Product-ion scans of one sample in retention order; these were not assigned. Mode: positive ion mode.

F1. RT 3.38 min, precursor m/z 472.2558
++++, > 70 %: 133.087
+++, 30–70 %: 472.256	89.060	177.112
++, 10–30 %: 442.540	470.234	440.530	469.255	233.075	239.150	309.194	155.103	341.085	135.090	339.282	338.104
+, ≤ 10 %: 316.050	232.127	337.103	177.137	355.206	459.888	330.005	351.007	295.799	427.122	131.073	295.104	369.117	157.081	175.094	428.209	378.014	90.062	151.094	349.177

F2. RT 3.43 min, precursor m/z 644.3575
++++, > 70 %: 333.061	644.362
+++, 30–70 %: 133.085	481.260	437.234	334.066
++, 10–30 %: 195.120	221.136	349.177	217.102	633.375	283.174	525.283	569.330	634.372	633.871	154.072	335.058	311.069	261.135	393.198	243.122	642.399	144.079	333.101	259.177	155.084	622.351
+, ≤ 10 %: 171.066	458.285	466.014	634.877	480.254	327.213	526.290	331.172

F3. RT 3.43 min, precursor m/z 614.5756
++++, > 70 %: 483.124
+++, 30–70 %: 154.075	385.048
++, 10–30 %: 349.028	484.128	367.041	547.528	501.072
+, ≤ 10 %: 364.073	171.039	532.972	202.044	185.131	311.083	611.363	469.143	359.427	509.427	133.085	307.138	548.547	89.058	557.039	85.028	101.055	160.058	461.918	243.124	508.410	209.066	470.274	207.056	566.951	612.822	608.353	459.270

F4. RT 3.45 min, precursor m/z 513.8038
++++, > 70 %: 133.085
+++, 30–70 %: 505.293	177.111	221.142
++, 10–30 %: 239.150	189.041	484.563	469.891	89.063	299.173	350.171	160.133	303.120	494.797	275.185	353.206	502.828	492.765	487.299	504.298	117.091	124.074	435.219	494.296	393.205	395.224	328.072	201.071	188.094	298.674	489.253

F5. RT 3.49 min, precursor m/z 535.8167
++++, > 70 %: 133.086
+++, 30–70 %: 527.304	177.111	89.060
++, 10–30 %: 166.091	527.811	188.102	254.139	283.176	513.269	525.327	232.132	521.890	524.828	327.196	522.240	525.826	221.134	302.956	199.094	218.096	265.135	233.067	90.066	533.357	528.303	298.159	251.067	393.206	401.260	210.121	488.585

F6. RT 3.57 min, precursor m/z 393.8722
++++, > 70 %: 133.085	89.061
+++, 30–70 %: 393.870	177.113
++, 10–30 %: 199.123	233.072	124.079	305.048	168.108	239.146	240.112
+, ≤ 10 %: 90.062	204.766	371.875	207.048	178.116	111.076	206.993	189.049	134.090	263.139	371.223	131.073	391.693	332.161	209.071	283.176	190.125	386.888	132.087	166.090

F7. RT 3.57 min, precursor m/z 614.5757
++++, > 70 %: 154.077	612.336
+++, 30–70 %: 307.148	547.532	173.046	277.103
++, 10–30 %: 582.823	112.988	590.821	183.057	612.820	548.027	591.309	245.944	515.276	557.249	175.030	212.073	514.896	503.603	434.968	263.117	172.036	590.290	597.234	611.990	378.917	596.350	233.068	303.145	530.960	408.952	429.326	133.086	361.400	566.193

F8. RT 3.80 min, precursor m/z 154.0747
++++, > 70 %: 154.076
++, 10–30 %: 105.039	135.021	131.000	142.981	115.007	122.034	118.999	115.999
+, ≤ 10 %: 135.943	121.028

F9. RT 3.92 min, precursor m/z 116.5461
++++, > 70 %: 105.038
+++, 30–70 %: 80.946

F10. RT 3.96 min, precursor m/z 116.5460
++++, > 70 %: 114.045
+++, 30–70 %: 100.022	78.024	115.009	98.982

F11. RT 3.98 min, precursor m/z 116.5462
++++, > 70 %: 114.044
+++, 30–70 %: 105.038	115.009

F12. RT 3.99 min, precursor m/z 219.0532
++++, > 70 %: 219.052	209.070
+++, 30–70 %: 191.065	154.078	133.019	151.028
++, 10–30 %: 183.062	210.068	191.022	207.043	160.965	189.046	196.179	160.991	90.976	217.106	210.019
+, ≤ 10 %: 211.836

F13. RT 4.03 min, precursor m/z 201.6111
++++, > 70 %: 152.143
+++, 30–70 %: 197.101	98.072	181.985	191.058	186.860
++, 10–30 %: 200.000	184.967	170.150	181.036	162.087	155.973
+, ≤ 10 %: 189.045

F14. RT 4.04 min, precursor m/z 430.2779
++++, > 70 %: 430.278
++, 10–30 %: 177.111
+, ≤ 10 %: 193.047	202.112	139.052	193.116	409.178	90.056	195.127	293.144	249.175	221.140	370.887	133.086	362.184	189.045	247.086	218.149	294.092	392.359	249.043	415.347	337.928	187.112	258.213

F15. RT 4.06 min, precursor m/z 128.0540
++++, > 70 %: 114.044
+++, 30–70 %: 96.034	105.038
++, 10–30 %: 117.990

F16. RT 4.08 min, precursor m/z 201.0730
++++, > 70 %: 201.074
+, ≤ 10 %: 181.126	119.964	121.083

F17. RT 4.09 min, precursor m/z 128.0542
++++, > 70 %: 105.037	128.058	114.043	115.007

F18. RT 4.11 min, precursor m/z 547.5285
++++, > 70 %: 547.525	89.061	177.109
+++, 30–70 %: 133.086	413.270
++, 10–30 %: 167.972	447.251	157.092	528.279	143.069	295.204	232.122	107.072	284.177	283.180	387.846	207.052	529.284	178.122	409.224	112.992	135.103	484.954	527.028	133.018	287.144	117.091	133.104

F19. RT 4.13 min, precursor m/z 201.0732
++++, > 70 %: 201.072
++, 10–30 %: 141.110	95.084
+, ≤ 10 %: 159.021	116.003	173.066

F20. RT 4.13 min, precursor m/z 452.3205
++++, > 70 %: 170.153	452.320
++, 10–30 %: 403.725	171.156
+, ≤ 10 %: 397.029	157.086	131.005	377.891	347.880	89.062	326.224	369.045	419.060	387.925	235.098	436.971	419.222	429.307	434.311	121.022	336.855	337.061	430.031	226.140	317.134	322.843	363.080	433.181	369.071	450.194	413.873	305.048	339.006	327.208	270.872	143.141

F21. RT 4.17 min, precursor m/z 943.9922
++++, > 70 %: 943.987
++, 10–30 %: 459.441	788.454	646.789
+, ≤ 10 %: 207.113	755.778	382.097	710.731	331.121	662.184	599.905	942.216	498.978	410.856	713.695	939.886	398.049	538.887	218.087	401.164	161.060	841.108	584.316	793.063	406.004	710.000	941.487	405.138	634.874	428.860	810.624	752.666	660.704	903.001	827.901	651.011

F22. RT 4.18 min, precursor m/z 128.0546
++++, > 70 %: 105.038
+++, 30–70 %: 114.046	96.033	87.026	115.015	111.080

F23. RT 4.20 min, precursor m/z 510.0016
++++, > 70 %: 507.495
+++, 30–70 %: 133.084	508.007	498.989	451.487	498.504
++, 10–30 %: 265.142	95.008	230.137	393.175	177.119	482.412	446.272	297.097	508.493	191.064	229.924	281.903	384.182	307.102	277.093	507.923	413.307	393.211	321.117	397.240	315.008	395.475	480.495	460.493	488.877	290.927	499.206	262.120	295.915	237.051

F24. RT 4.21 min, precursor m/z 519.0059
++++, > 70 %: 507.500
++, 10–30 %: 498.493	177.107	519.013	379.217	432.280	502.740	511.016	516.381	237.139	395.481	409.225	145.087	320.175	460.254	500.944	311.876	321.924	358.670	134.987	89.059	412.740	498.607	153.055
+, ≤ 10 %: 229.918	160.988	360.920	507.989	433.952	459.287	117.096	455.332	483.203	363.202	327.206	359.880

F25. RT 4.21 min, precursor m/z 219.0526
++++, > 70 %: 139.053	209.069
+++, 30–70 %: 135.116	191.076	207.052	191.054	210.073
++, 10–30 %: 154.082

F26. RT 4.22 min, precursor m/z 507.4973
++++, > 70 %: 507.497	498.489
++, 10–30 %: 432.242	133.086	332.374	408.983	319.985	352.875	432.476	451.493	316.358	418.670	221.176	499.001	389.858	282.886	498.969	355.242	361.864	504.417	417.750	463.210	334.869	351.968	243.124	395.480	450.934	480.480	453.941	211.062	317.996	425.487	332.185	256.881	362.918	374.192

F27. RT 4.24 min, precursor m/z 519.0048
++++, > 70 %: 507.503	321.924
+++, 30–70 %: 507.998	498.491	480.494	498.997	516.379	517.009	102.092	417.050
++, 10–30 %: 148.060	287.144	323.235	517.381	379.093	511.854	314.852	89.065	453.950	425.957	344.892	511.951	268.965	155.033	493.995	283.122	103.075	396.218	457.333	360.175	501.236	340.917	246.926

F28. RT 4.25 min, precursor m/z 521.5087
++++, > 70 %: 507.501
+++, 30–70 %: 498.500
++, 10–30 %: 516.497	451.486	485.779	417.415	306.885	299.086	421.216	442.478	185.030	501.011	175.995	505.264	186.988	492.468	508.000	293.225	417.969	508.505	343.796	221.963	255.040	501.667	510.498	500.012	438.867	501.440	193.055	337.870	480.497
+, ≤ 10 %: 292.174	165.948	438.832	499.579	342.129

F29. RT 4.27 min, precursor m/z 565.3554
++++, > 70 %: 565.353
++, 10–30 %: 133.087	547.528	191.055	547.553
+, ≤ 10 %: 548.031	513.776	387.738	175.100	276.968	103.043	516.751	107.073	110.072	188.108	543.272	437.969	326.812	481.192	547.685	468.901	103.075	518.211	229.075	374.807	175.026	556.544	562.344	562.772	284.902	465.227	469.004	349.193	209.070	236.758	428.270

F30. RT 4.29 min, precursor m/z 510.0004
++++, > 70 %: 507.499
+++, 30–70 %: 498.503	507.290	507.994	507.619	283.174	469.241
++, 10–30 %: 508.272	186.118	211.164	425.479	129.054	453.354	251.986	433.946	231.170	404.987	191.052	95.011	89.060	421.335	351.967	317.852	372.182	280.906	507.811	245.898	490.125	501.820	388.988	321.925	421.151	460.451

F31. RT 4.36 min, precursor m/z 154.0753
++++, > 70 %: 154.075
+++, 30–70 %: 121.028	148.025
++, 10–30 %: 125.059	115.003	94.038

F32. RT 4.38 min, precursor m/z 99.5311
++++, > 70 %: 88.023
+++, 30–70 %: 97.027
++, 10–30 %: 97.004

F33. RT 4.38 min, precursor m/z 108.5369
++++, > 70 %: 98.515
+++, 30–70 %: 90.409

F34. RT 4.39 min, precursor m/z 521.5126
++++, > 70 %: 498.500	507.502
+++, 30–70 %: 507.996	95.011	381.277
++, 10–30 %: 408.901	303.364	449.328	454.955	210.119	449.216	411.301	444.480	507.659	480.463	272.330	433.943	267.897	428.880	511.519	489.482	498.994	168.978	177.122	270.173	369.245	320.917	506.835	345.130	495.461	351.155	468.229	236.947	501.557	350.866	355.242

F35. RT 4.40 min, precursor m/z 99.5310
++++, > 70 %: 88.023
+++, 30–70 %: 78.997	96.010	97.030

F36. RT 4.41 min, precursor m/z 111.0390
++++, > 70 %: 99.531
+++, 30–70 %: 90.530
++, 10–30 %: 93.036	78.499	107.513

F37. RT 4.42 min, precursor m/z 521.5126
++++, > 70 %: 507.500
+++, 30–70 %: 507.991	498.491
++, 10–30 %: 199.127	157.085	323.854	321.929	508.487	499.505	490.006	375.939	86.054	227.159	488.929	359.179	186.989	519.359	464.824	358.432	507.547	133.085	285.065	501.243	368.970	247.936	258.971	351.071	168.015	345.219	489.498	432.934	263.909	373.880	458.319	511.519	105.071

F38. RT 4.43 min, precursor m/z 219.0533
++++, > 70 %: 209.070	191.058	154.076
+++, 30–70 %: 151.031	189.045	206.967	169.048
++, 10–30 %: 217.107

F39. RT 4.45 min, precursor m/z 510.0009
++++, > 70 %: 498.498	507.495
+++, 30–70 %: 191.127	507.999	103.075	474.816
++, 10–30 %: 381.198	507.620	508.243	480.467	480.546	89.058	386.476	433.927	147.105	419.451	475.952	249.166	219.126	507.578	507.656	395.980	333.183	500.984	404.872	421.244	298.845	374.995	390.992	488.983	433.259	404.061	438.774	231.118	452.199

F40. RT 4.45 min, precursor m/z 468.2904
++++, > 70 %: 103.075
+++, 30–70 %: 251.193	253.113	87.073	231.134	273.975	294.191	320.986	315.183	330.942	293.034	133.081	451.236
++, 10–30 %: 329.204	391.230	175.094	249.099	251.143	354.917	344.869	354.979	358.233	248.948	358.816	261.131	296.990	314.126	297.184	337.084	430.870	281.965	333.848	333.109	283.845

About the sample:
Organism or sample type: Homo sapiens
Acquired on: maXis
Sample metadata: clinical group: healthy; material: facial skin swab; method: C18 reverse phase, ESI positive, maXis; extract: ethanol-water 1:1
Dataset: Shiseido skin samples
Accession: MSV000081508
